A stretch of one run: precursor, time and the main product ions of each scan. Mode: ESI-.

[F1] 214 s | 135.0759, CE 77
54.078=30
65.015=50
66.010=99
92.025=69
99.926=742
100.926=35
106.078=36
108.045=34
109.942=80
135.076=999

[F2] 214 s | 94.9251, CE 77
94.925=999
94.965=58
94.981=57
94.995=69
95.025=145

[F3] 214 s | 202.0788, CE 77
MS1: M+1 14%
48.859=762
55.107=860
56.604=767
58.493=783
61.846=750
71.889=754
75.194=869
91.958=885
94.925=999
109.792=779

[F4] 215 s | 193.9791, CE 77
48.915=38
63.886=38
68.962=34
70.946=999
87.973=252
97.041=42
166.063=45
181.994=38

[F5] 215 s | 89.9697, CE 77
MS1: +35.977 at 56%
44.022=890
72.943=999

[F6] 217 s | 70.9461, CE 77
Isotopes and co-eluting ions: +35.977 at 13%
41.003=167
43.019=49
44.178=39
46.344=34
48.471=43
62.512=43
66.514=35
66.841=33
70.946=999

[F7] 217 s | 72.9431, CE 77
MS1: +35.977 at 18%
43.816=47
44.998=310
46.985=40
53.003=40
54.020=48
54.482=44
60.568=42
71.284=43
72.943=999

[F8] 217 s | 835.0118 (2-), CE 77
193.979=699
195.976=999
197.973=442
301.982=713
302.981=615
303.980=577
328.484=641
329.483=925
330.482=798
331.480=413
356.983=404
409.985=763
436.487=373
461.990=465
462.988=720
463.987=513
464.985=660
489.489=437
490.489=539
515.992=477
516.992=424
517.989=382

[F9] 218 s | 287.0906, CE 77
61.988=999
89.003=116
233.925=101
280.024=93

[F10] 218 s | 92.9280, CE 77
48.015=11
49.932=11
65.014=27
68.927=11
92.928=999

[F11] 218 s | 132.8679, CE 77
46.039=10
60.059=10
71.014=15
73.043=10
97.931=24
107.036=15
115.004=16
132.868=999

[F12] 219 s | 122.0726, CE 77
43.010=47
61.021=999
61.988=51
79.957=15
122.073=389

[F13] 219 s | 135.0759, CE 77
61.988=233
65.015=47
66.010=137
92.025=62
99.926=999
100.926=49
108.040=75
109.942=166
135.076=342

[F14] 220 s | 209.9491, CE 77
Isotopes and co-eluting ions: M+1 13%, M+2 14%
61.988=999
152.002=11
209.949=296

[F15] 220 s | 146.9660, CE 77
45.993=34
61.988=999
146.966=14

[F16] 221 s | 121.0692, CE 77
43.010=49
60.017=85
61.021=999
61.988=32
121.069=80

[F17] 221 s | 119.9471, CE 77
45.993=35
60.017=36
61.021=38
61.988=999
79.957=40
119.947=62

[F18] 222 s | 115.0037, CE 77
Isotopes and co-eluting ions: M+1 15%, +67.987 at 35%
41.003=155
43.010=25
43.019=89
44.995=19
44.998=101
59.014=24
68.996=56
71.014=999
71.051=41
87.009=72
115.004=413

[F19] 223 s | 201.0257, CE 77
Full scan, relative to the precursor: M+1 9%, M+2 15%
56.072=12
59.014=999
61.988=148
99.028=11
116.929=25
157.036=60
157.077=18
159.015=17
184.829=13
201.026=111

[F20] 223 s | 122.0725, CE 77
43.010=55
61.021=999
61.988=33
79.957=12
122.073=414

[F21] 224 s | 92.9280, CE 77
65.015=57
85.886=46
92.928=999

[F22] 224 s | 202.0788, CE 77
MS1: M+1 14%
59.014=999
61.988=199
158.120=61
159.033=78

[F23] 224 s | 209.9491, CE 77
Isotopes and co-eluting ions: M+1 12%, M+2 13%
61.988=999
124.008=12
136.008=17
209.949=245

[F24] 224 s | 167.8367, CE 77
41.998=40
42.997=26
43.059=23
58.073=25
92.044=27
132.868=999
167.836=193

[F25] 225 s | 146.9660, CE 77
45.993=34
61.988=999
146.966=12

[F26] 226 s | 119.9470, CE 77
45.993=26
61.988=999
79.957=43
119.947=83

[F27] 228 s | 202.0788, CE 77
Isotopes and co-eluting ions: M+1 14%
59.014=999
61.988=232
68.063=52
93.932=49
99.899=50
108.078=52
146.053=51
159.033=67
174.992=88

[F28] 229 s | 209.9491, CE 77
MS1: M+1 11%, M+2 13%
61.988=999
209.949=250

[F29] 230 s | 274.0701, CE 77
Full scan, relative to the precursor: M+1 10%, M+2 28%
51.232=270
52.215=284
56.747=314
60.307=270
61.988=999
70.533=255
72.829=269
74.025=306
77.411=276
95.188=267
119.440=250
137.530=263
162.559=260
179.719=243
183.890=324
245.518=271

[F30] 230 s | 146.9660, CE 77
45.993=37
61.988=999
146.966=16

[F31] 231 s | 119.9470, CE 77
45.994=41
61.988=999
79.957=43
119.947=67

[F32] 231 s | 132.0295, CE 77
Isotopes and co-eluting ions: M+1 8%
41.031=113
44.998=117
49.038=12
57.026=23
58.029=17
59.041=182
61.987=16
69.026=30
87.036=999
88.040=33
99.879=14
103.031=15
132.030=224

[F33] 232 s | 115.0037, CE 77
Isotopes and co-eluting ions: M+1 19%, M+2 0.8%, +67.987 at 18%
41.003=165
42.007=23
43.019=100
44.998=99
55.912=15
59.014=35
71.014=999
71.050=25
72.017=16
87.009=64
115.004=444

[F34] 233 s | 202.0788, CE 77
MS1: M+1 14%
59.014=999
61.988=158
99.967=43
194.870=48

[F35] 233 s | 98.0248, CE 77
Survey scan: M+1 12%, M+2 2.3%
61.988=8
98.025=999

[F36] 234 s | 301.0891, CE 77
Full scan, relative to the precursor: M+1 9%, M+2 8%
61.988=999
78.959=667
87.965=82
105.100=105
144.062=104
190.926=89
194.130=84
294.715=87

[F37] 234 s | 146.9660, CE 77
45.993=32
61.988=999
146.966=14

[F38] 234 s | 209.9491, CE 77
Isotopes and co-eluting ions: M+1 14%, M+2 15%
61.988=999
209.949=258

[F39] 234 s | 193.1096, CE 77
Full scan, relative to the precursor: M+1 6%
59.014=78
60.947=47
61.988=95
78.959=85
82.070=45
104.090=105
121.089=205
125.116=44
135.981=172
146.864=218
148.117=157
163.028=172
193.110=999

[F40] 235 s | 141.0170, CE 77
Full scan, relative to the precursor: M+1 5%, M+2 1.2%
59.014=999
141.017=12

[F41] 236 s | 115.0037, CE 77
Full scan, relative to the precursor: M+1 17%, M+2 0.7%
41.003=110
43.019=76
44.998=83
53.003=13
59.014=13
71.014=999
71.050=139
72.017=14
87.009=51
97.030=17
115.004=412

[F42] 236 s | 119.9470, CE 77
45.994=31
61.988=999
79.958=42
99.997=15
119.947=61

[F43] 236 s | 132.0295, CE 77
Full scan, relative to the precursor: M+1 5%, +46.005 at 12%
41.031=126
44.998=144
59.041=137
69.026=36
87.036=999
132.029=192

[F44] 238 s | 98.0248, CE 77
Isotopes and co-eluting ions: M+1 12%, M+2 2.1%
71.014=7
98.025=999

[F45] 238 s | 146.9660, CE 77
45.993=34
61.988=999
146.966=14

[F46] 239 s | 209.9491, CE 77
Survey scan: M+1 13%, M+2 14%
61.988=999
209.949=239

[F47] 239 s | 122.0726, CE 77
45.026=11
58.029=42
61.021=132
61.988=250
76.040=999
79.957=55
94.030=10
94.981=32
122.073=302

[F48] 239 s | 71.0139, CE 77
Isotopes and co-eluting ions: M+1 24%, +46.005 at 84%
41.003=247
43.019=50
44.998=25
49.573=24
53.003=33
67.329=21
71.014=999

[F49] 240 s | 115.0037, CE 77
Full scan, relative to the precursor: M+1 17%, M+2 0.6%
41.003=122
43.019=82
44.998=95
71.014=999
71.050=119
72.017=18
87.009=39
97.030=16
115.004=428

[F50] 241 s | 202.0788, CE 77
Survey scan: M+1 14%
59.014=999
61.988=241
82.926=38
144.916=46
151.816=44
161.013=45
174.993=48

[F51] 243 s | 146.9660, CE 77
45.993=32
61.988=999
146.966=15

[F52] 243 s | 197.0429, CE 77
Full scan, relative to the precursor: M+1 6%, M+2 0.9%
45.994=21
59.056=11
61.988=999
74.026=10
76.970=24
85.041=16
126.056=27
134.048=18
134.866=49
136.917=11
154.948=15
178.984=60

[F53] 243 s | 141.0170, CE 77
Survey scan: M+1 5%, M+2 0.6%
59.014=999
141.017=11

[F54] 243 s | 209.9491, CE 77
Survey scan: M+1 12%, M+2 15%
61.988=999
209.949=265

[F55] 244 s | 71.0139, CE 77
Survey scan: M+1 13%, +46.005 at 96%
41.003=181
42.897=27
43.019=62
43.514=26
44.014=28
49.567=24
49.904=24
52.319=26
55.702=26
71.014=999

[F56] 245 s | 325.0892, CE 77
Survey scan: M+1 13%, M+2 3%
61.988=999

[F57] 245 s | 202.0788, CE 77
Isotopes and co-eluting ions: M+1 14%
59.014=999
61.988=306
119.116=43
120.022=37
129.949=41
159.033=63
174.993=37

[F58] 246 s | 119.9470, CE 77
45.993=20
61.988=999
79.957=22
119.947=77

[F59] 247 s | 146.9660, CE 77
45.993=31
61.988=999
146.966=14

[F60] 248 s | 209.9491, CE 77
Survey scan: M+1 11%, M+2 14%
61.988=999
78.959=17
152.996=20
209.949=295

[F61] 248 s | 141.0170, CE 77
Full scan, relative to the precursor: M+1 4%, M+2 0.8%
59.014=999

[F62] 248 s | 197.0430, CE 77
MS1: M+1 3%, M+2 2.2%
45.993=32
56.084=10
61.988=999
76.970=20
104.947=10
126.056=20
134.047=11
134.865=47
154.947=12
178.984=87

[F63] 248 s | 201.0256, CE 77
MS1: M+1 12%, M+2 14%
59.014=999
61.988=65
157.036=54
159.015=28
201.025=128

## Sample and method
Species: Mus musculus
Acquired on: Thermo orbitrap exploris 240
Preparation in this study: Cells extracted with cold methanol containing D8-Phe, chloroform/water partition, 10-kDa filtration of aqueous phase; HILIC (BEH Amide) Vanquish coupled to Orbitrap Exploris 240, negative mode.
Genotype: MBC knockout
Material: differentiated brown adipocytes
Time: 6 h
Treatment: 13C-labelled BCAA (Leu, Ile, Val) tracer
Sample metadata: chromatography: HILIC; ACQUITY UPLC BEH Amide (100 × 2.1mm, 1.7um)
Title: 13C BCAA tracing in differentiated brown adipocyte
